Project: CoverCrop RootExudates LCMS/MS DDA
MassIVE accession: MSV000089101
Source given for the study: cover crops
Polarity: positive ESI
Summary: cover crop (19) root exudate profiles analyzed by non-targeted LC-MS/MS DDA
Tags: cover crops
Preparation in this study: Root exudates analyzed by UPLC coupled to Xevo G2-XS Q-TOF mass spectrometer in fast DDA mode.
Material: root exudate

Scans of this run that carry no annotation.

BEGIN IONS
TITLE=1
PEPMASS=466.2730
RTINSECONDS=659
385.179 100
422.235 9
386.170 3
336.372 3
END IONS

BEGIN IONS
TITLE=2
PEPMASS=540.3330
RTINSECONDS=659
133.082 100
117.090 75
535.756 51
207.109 41
460.204 40
537.386 40
352.949 37
191.124 35
381.230 35
416.814 35
482.189 35
499.369 35
500.434 34
147.055 32
400.039 32
175.140 31
186.120 31
364.192 31
60.056 29
179.117 29
278.104 29
285.282 29
289.179 29
292.091 29
441.803 29
445.368 29
505.330 29
531.244 28
END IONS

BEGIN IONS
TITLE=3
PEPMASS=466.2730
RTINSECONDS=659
385.180 100
422.221 5
END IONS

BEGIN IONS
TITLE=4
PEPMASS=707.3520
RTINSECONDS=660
685.448 100
626.193 58
346.203 53
390.307 44
611.242 42
579.757 41
END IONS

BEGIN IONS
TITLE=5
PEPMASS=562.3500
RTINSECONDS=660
109.108 100
326.205 94
127.007 91
END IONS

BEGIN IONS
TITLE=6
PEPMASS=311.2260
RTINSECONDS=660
161.093 100
270.285 80
161.100 43
193.115 40
213.144 38
162.108 30
73.075 29
174.030 29
136.046 28
153.134 28
135.044 27
172.115 24
214.162 24
226.068 24
122.098 24
239.129 24
133.123 22
282.215 21
67.051 20
149.129 20
163.144 20
199.091 20
253.160 20
270.271 20
296.242 20
95.087 19
114.100 19
136.081 19
END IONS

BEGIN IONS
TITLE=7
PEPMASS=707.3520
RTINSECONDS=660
385.191 100
549.374 90
672.927 82
587.417 79
END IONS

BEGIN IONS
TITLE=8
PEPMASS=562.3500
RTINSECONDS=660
327.263 100
328.061 92
273.173 68
354.114 62
349.266 61
370.215 61
113.097 58
540.853 51
286.058 44
325.168 43
523.014 43
517.174 42
END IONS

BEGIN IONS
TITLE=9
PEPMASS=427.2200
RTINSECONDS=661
386.184 100
315.127 58
167.102 41
386.214 28
301.155 21
301.141 15
189.019 13
385.183 11
387.188 9
387.238 9
167.117 8
315.111 8
301.191 7
287.099 6
255.071 6
245.149 6
391.248 6
174.978 5
316.130 5
163.113 5
387.205 5
129.919 5
227.026 5
215.129 4
367.028 4
189.010 4
171.002 4
335.766 4
END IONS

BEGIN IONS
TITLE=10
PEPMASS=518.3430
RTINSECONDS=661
518.342 100
395.148 12
179.116 8
396.142 5
397.133 4
395.165 3
478.170 3
203.056 3
60.060 3
477.318 3
489.332 3
459.313 3
209.130 3
232.085 3
292.167 2
315.169 2
407.399 2
70.074 2
477.228 2
223.024 2
503.311 2
149.129 2
263.234 2
360.195 2
128.107 2
321.895 2
397.157 2
427.291 2
END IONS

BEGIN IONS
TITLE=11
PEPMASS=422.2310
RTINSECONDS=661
324.293 100
242.285 13
325.297 12
299.152 11
383.192 7
100.039 6
422.235 6
133.096 5
264.118 5
382.196 4
335.175 4
381.206 4
176.154 4
245.998 4
325.284 3
381.227 3
334.200 3
218.197 3
END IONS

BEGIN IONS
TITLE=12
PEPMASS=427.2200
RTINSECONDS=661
167.104 100
315.131 89
386.175 83
189.028 65
301.150 58
189.013 57
315.117 55
301.139 48
387.226 38
167.118 29
302.144 28
168.111 16
171.089 15
158.915 13
385.190 13
137.134 12
168.102 12
315.160 11
232.216 11
245.156 11
116.051 10
311.294 10
328.228 10
302.136 9
315.101 9
317.885 9
386.200 9
387.182 9
END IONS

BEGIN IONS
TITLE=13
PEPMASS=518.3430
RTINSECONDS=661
518.345 100
397.134 7
395.135 3
154.020 2
233.188 2
459.328 2
415.653 2
450.951 2
193.058 2
315.191 2
364.975 1
395.124 1
396.133 1
355.093 1
384.202 1
390.076 1
479.331 1
149.095 1
297.003 1
478.283 1
215.038 1
368.841 1
427.882 1
491.302 1
62.983 1
429.255 1
456.171 1
474.465 1
END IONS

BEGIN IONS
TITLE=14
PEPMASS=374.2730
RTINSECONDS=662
268.998 100
267.002 69
268.004 63
73.051 22
356.070 19
268.018 19
205.119 19
293.159 12
357.066 11
286.111 9
335.244 7
282.041 7
245.136 7
301.285 6
299.133 6
182.111 5
357.083 5
340.798 5
123.123 5
251.970 5
343.219 5
265.082 5
283.102 5
205.019 4
225.185 4
271.200 4
119.083 4
133.016 4
END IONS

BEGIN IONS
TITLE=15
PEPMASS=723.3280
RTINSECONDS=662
723.335 100
640.964 4
141.050 3
668.649 3
453.768 2
581.151 2
383.718 2
417.247 2
470.168 2
472.692 2
552.328 2
563.232 2
605.187 2
139.067 2
284.869 2
598.878 2
694.926 2
278.217 2
681.034 2
693.485 2
228.062 2
589.157 2
622.874 2
679.008 2
191.045 2
541.992 1
646.165 1
684.917 1
END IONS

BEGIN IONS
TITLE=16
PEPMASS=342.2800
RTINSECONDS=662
342.282 100
301.082 59
255.102 43
326.210 37
286.241 36
100.045 36
260.139 35
300.116 35
157.106 28
207.143 28
188.987 27
119.019 26
133.098 24
282.122 23
297.166 23
254.967 22
243.119 20
302.261 20
301.219 19
264.133 19
145.097 18
147.014 18
175.054 18
178.068 18
268.176 18
298.252 18
301.068 18
313.108 18
END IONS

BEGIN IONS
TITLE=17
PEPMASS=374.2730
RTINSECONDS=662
268.001 100
268.996 91
267.004 38
73.046 33
269.012 24
342.057 10
271.077 10
357.059 9
356.075 9
135.075 8
169.110 6
325.000 6
374.274 6
133.100 6
144.989 6
233.086 6
273.056 6
141.072 5
57.068 5
301.095 5
315.234 5
358.084 5
74.051 5
267.180 5
270.978 5
357.074 5
199.201 4
250.961 4
END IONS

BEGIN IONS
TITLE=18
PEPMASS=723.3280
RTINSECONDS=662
723.338 100
579.258 2
604.525 2
569.017 2
663.495 2
673.403 2
421.928 2
494.310 2
683.027 2
663.197 2
419.825 1
425.175 1
375.980 1
637.213 1
646.154 1
427.662 1
687.344 1
62.986 1
644.155 1
713.067 1
158.988 1
553.324 1
554.651 1
572.837 1
633.722 1
595.395 1
705.094 1
273.168 1
END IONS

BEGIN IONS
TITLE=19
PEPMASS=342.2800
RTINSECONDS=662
301.076 100
342.277 90
325.219 82
302.085 53
301.178 45
240.093 44
261.205 40
229.182 36
260.129 34
325.198 31
301.088 29
177.131 27
250.159 27
302.235 27
69.072 26
185.127 26
225.082 26
267.995 26
283.151 26
288.070 25
97.068 23
311.187 23
179.072 22
296.983 22
303.228 22
311.144 22
324.273 22
324.291 22
END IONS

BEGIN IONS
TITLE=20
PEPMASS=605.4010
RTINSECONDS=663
503.267 100
489.384 88
510.724 67
385.171 66
516.290 64
584.355 59
424.936 53
506.282 53
137.134 52
287.154 52
510.184 52
569.536 50
594.858 50
449.513 44
587.866 39
116.048 38
201.088 38
481.177 38
254.131 34
265.252 34
401.145 34
277.100 33
301.251 33
487.729 33
522.951 33
565.266 33
313.860 31
569.378 31
END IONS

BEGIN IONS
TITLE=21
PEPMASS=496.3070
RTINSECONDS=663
433.198 100
117.094 95
134.088 90
399.816 83
423.745 75
479.165 70
437.321 62
239.963 60
383.193 60
122.101 58
120.066 55
161.128 55
400.435 55
456.207 52
456.289 52
54.081 50
177.109 50
339.140 50
415.079 48
479.341 48
256.264 45
END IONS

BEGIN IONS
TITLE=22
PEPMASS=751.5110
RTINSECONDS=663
751.519 100
667.206 2
739.775 2
631.387 2
473.288 1
133.085 1
617.082 1
483.086 1
102.064 1
263.150 1
367.115 1
688.407 1
334.131 1
401.151 1
733.440 1
64.974 1
386.189 1
667.218 1
195.071 1
670.176 1
693.410 1
701.432 1
703.449 1
737.544 1
626.112 1
653.545 1
702.233 1
706.374 1
END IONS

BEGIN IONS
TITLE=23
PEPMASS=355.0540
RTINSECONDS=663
267.005 100
93.074 90
166.900 60
239.120 60
254.878 57
323.186 57
280.078 44
276.190 43
143.953 40
267.967 38
80.028 36
144.047 35
179.086 35
250.162 34
273.895 34
349.814 32
145.101 31
158.979 31
291.161 31
101.041 29
178.110 29
188.063 29
227.195 29
309.022 29
164.871 27
211.048 27
268.004 27
315.085 27
END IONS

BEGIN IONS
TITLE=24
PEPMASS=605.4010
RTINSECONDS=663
186.132 100
500.567 67
583.332 66
524.307 62
587.527 45
531.582 42
395.115 40
566.329 38
445.221 36
437.136 34
122.065 33
410.757 33
237.116 31
534.600 31
559.077 31
219.214 30
489.305 30
337.100 29
400.191 29
249.178 27
443.050 27
587.306 27
291.271 26
133.084 25
182.889 25
237.014 25
367.023 25
END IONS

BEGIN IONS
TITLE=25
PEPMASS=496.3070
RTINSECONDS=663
210.095 100
450.300 68
89.063 48
226.256 35
117.104 31
437.223 31
410.098 30
421.246 29
485.666 29
95.085 27
412.387 27
374.801 25
340.335 24
299.079 23
456.117 23
399.170 21
451.326 21
467.270 21
407.157 20
479.131 20
330.039 19
432.927 19
456.201 19
117.090 19
169.047 19
191.029 19
387.186 19
394.106 19
END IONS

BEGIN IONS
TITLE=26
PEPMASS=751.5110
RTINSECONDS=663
751.520 100
685.015 2
197.847 1
585.079 1
517.279 1
498.324 1
522.184 1
299.315 1
711.342 1
727.414 1
297.035 1
723.359 1
274.176 1
723.031 1
130.051 1
275.152 1
428.250 1
89.060 1
282.278 1
385.261 1
639.374 1
640.737 1
711.152 1
733.576 1
END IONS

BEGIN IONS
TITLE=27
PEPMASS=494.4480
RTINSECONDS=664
400.342 100
455.228 97
409.206 75
402.342 71
END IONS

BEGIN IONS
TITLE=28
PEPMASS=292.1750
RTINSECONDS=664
235.135 100
91.055 34
207.112 30
222.129 27
263.178 24
249.162 22
234.130 22
249.149 18
233.112 16
233.192 16
248.152 15
250.163 15
151.059 13
135.114 12
248.142 12
263.080 12
277.097 12
171.100 12
249.122 12
134.063 11
171.113 11
175.013 11
222.047 11
133.062 11
152.059 11
219.100 11
276.269 11
209.115 10
END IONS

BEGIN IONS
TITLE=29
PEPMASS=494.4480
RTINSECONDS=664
309.979 100
END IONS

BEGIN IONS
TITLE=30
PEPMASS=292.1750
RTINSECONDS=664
235.139 100
236.147 57
220.118 46
292.172 44
222.128 40
133.069 38
263.172 35
194.104 29
250.222 29
252.053 29
250.159 25
109.063 22
208.123 21
220.124 21
124.090 20
222.139 20
69.070 19
190.070 19
193.113 19
248.104 19
264.174 19
209.130 18
264.083 18
123.079 17
204.083 17
221.117 17
265.158 17
277.087 17
END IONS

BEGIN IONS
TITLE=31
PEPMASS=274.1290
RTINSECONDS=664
259.135 100
244.114 16
245.125 15
181.099 14
161.065 13
218.108 11
203.150 9
201.051 9
95.092 8
233.993 7
169.052 7
142.069 6
139.049 6
180.101 6
257.227 6
106.990 5
191.075 5
212.233 5
230.247 5
231.105 5
247.149 5
230.099 5
231.093 5
124.036 5
233.064 5
END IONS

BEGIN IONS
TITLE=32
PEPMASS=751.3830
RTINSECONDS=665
751.391 100
711.208 1
631.418 1
671.429 1
473.976 1
634.555 1
563.416 1
476.814 1
746.666 1
345.155 1
436.796 1
417.759 1
547.152 1
173.041 1
303.177 1
485.164 1
623.332 1
223.056 1
361.152 1
670.037 1
733.091 1
449.987 1
467.208 1
570.361 1
645.393 1
706.395 1
END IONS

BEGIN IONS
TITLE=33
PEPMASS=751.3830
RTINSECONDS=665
751.391 100
420.764 1
670.198 1
660.738 1
611.508 1
716.525 1
117.087 1
461.302 1
445.495 1
671.031 1
345.235 1
680.159 1
193.087 1
551.809 1
636.174 1
END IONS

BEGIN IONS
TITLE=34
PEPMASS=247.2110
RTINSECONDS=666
124.088 100
107.092 40
93.073 28
207.031 22
107.084 21
148.090 17
135.117 16
91.052 15
79.057 12
121.103 10
67.060 9
77.041 8
135.126 8
81.074 7
107.067 6
191.004 6
125.092 5
93.066 5
150.133 5
206.101 5
125.099 4
132.082 4
174.037 4
108.090 4
107.059 3
206.160 3
END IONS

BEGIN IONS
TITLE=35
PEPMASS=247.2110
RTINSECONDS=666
124.088 100
107.086 35
121.103 33
93.072 28
91.059 26
135.117 22
149.133 18
81.069 18
93.068 16
94.072 14
79.053 13
95.087 12
207.036 10
191.004 10
77.037 8
125.086 8
163.147 8
207.027 7
109.104 7
148.088 7
123.114 6
125.093 6
150.135 5
148.081 5
161.138 5
133.105 5
77.042 5
136.130 5
END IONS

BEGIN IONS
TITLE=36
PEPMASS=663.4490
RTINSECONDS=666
277.116 100
167.114 88
588.180 60
537.811 54
182.149 53
641.732 53
595.139 51
226.120 44
385.013 42
117.053 40
621.510 40
622.086 39
422.413 37
151.077 35
166.092 35
385.195 35
554.139 35
582.962 35
381.254 33
454.720 33
488.889 33
491.780 33
539.961 33
623.129 33
184.081 32
207.141 32
443.190 32
524.823 32
END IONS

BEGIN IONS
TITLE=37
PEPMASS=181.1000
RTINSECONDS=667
98.961 100
98.968 51
99.966 12
57.937 7
91.056 6
84.948 4
100.962 4
79.055 4
167.079 3
END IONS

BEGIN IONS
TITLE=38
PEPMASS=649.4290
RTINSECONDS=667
627.418 100
581.115 80
609.026 78
559.091 60
562.257 56
604.292 56
212.164 51
222.231 47
519.361 47
642.386 47
255.130 44
444.216 44
519.151 44
630.510 44
475.131 42
296.155 40
476.306 40
545.238 40
609.626 40
END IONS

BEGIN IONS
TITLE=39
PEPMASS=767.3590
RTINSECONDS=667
767.368 100
727.446 12
156.059 6
553.262 6
733.092 5
301.064 5
432.216 5
759.209 5
437.104 5
529.120 4
597.095 4
405.255 4
597.016 4
385.165 3
309.190 3
485.727 3
576.055 3
722.956 3
344.923 3
419.019 3
440.161 3
443.128 3
489.288 3
709.377 3
160.109 3
486.947 3
635.218 3
678.135 3
END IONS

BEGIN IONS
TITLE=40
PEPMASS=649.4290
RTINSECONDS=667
628.369 100
174.036 87
605.210 77
489.213 66
566.674 62
601.820 62
227.131 57
385.202 57
608.179 53
613.895 51
368.214 47
466.226 47
522.849 47
367.191 45
385.174 45
632.461 45
113.114 43
235.132 43
590.522 43
229.051 40
457.085 40
487.831 40
97.060 38
196.143 38
235.145 38
591.389 38
610.176 38
402.237 36
END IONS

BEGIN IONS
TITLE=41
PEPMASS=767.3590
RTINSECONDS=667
767.364 100
660.074 8
738.797 4
505.398 4
432.288 3
600.875 3
725.516 3
538.372 3
640.428 3
365.236 3
556.854 3
214.131 3
239.180 3
432.417 3
521.283 2
466.209 2
630.268 2
584.269 2
645.897 2
299.031 2
589.378 2
END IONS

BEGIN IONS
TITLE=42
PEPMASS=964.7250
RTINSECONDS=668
964.721 100
175.134 28
175.145 10
233.177 9
407.309 8
117.089 7
117.095 7
349.263 7
616.952 5
947.700 5
679.067 5
292.222 4
947.672 4
350.276 4
703.611 4
291.217 4
948.517 3
291.207 3
641.486 3
235.195 3
524.373 3
948.694 3
873.678 2
863.185 2
640.136 2
175.216 2
231.163 2
783.174 2
END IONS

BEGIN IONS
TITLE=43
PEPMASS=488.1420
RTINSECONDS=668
444.225 100
444.204 38
445.223 23
366.111 20
448.316 19
200.012 15
178.876 14
112.109 14
365.304 13
305.030 13
448.302 13
181.036 12
301.212 12
198.156 11
242.952 11
301.161 11
447.324 11
471.342 11
95.056 11
196.203 11
285.058 10
363.229 10
399.334 10
446.283 10
201.083 9
471.287 9
156.982 9
354.247 9
END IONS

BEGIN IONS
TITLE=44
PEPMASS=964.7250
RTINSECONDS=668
964.720 100
233.173 14
175.135 14
947.687 12
702.385 9
117.086 7
599.882 6
117.091 6
947.650 5
176.135 5
349.250 4
350.268 4
233.095 3
234.179 3
523.378 3
622.133 3
212.990 3
470.060 3
291.220 2
639.504 2
639.682 2
600.835 2
89.061 2
841.406 2
947.736 2
115.078 2
159.141 2
393.195 2
END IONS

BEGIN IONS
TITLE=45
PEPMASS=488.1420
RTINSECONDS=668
429.302 100
471.358 54
232.979 48
343.223 40
287.153 38
362.202 37
415.356 30
445.228 30
401.341 29
288.987 28
445.209 28
311.201 27
422.230 27
360.941 26
470.334 26
181.124 24
288.139 24
447.264 24
264.171 23
344.981 23
428.343 22
82.947 21
307.055 21
335.137 21
359.205 21
394.746 21
447.279 21
470.243 21
END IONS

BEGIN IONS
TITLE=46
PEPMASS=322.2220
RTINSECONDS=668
322.220 100
282.282 42
267.007 34
281.057 32
239.090 27
121.110 23
218.199 20
249.158 17
236.142 17
278.192 17
151.107 16
224.202 16
306.220 16
140.978 15
147.112 15
250.970 15
111.022 15
121.101 15
149.061 15
222.125 15
248.984 15
294.146 15
281.047 14
111.084 14
193.122 14
248.144 14
164.081 13
219.105 13
END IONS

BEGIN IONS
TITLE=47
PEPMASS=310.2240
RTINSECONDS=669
270.281 100
281.209 6
292.205 4
268.997 4
267.001 3
243.059 3
281.133 3
181.074 3
END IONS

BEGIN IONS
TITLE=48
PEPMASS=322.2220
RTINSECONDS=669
322.220 100
296.330 72
227.033 69
267.009 65
281.050 57
134.077 42
304.205 40
177.058 38
181.883 35
305.184 35
151.118 34
280.263 34
190.072 32
220.124 31
265.017 31
139.894 30
149.060 26
202.129 26
207.925 26
264.149 26
81.070 25
305.205 24
305.227 24
205.119 23
292.208 22
305.126 22
193.081 21
222.942 21
END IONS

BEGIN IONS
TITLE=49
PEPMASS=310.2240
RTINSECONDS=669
270.282 100
310.222 5
292.220 5
211.134 4
145.016 4
269.002 3
223.087 3
156.003 3
268.212 3
END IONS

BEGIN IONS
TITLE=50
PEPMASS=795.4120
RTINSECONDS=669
795.419 100
407.061 3
150.057 3
609.646 3
607.300 2
580.419 2
737.053 2
527.306 2
577.886 2
630.981 2
668.053 2
744.454 2
673.938 2
732.714 2
451.797 2
459.201 2
569.228 2
671.289 2
227.142 1
575.691 1
709.965 1
385.275 1
387.156 1
499.882 1
500.126 1
546.969 1
734.319 1
END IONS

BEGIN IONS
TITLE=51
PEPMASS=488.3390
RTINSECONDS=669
261.123 100
289.002 72
435.320 43
468.359 34
326.233 27
452.056 26
251.109 25
393.083 25
226.953 23
407.337 23
351.862 22
100.117 22
213.192 22
215.090 22
276.731 22
279.100 22
239.135 21
325.131 21
89.056 20
307.148 20
458.186 20
323.191 19
359.967 19
177.144 18
365.192 18
385.131 18
300.080 17
396.150 17
END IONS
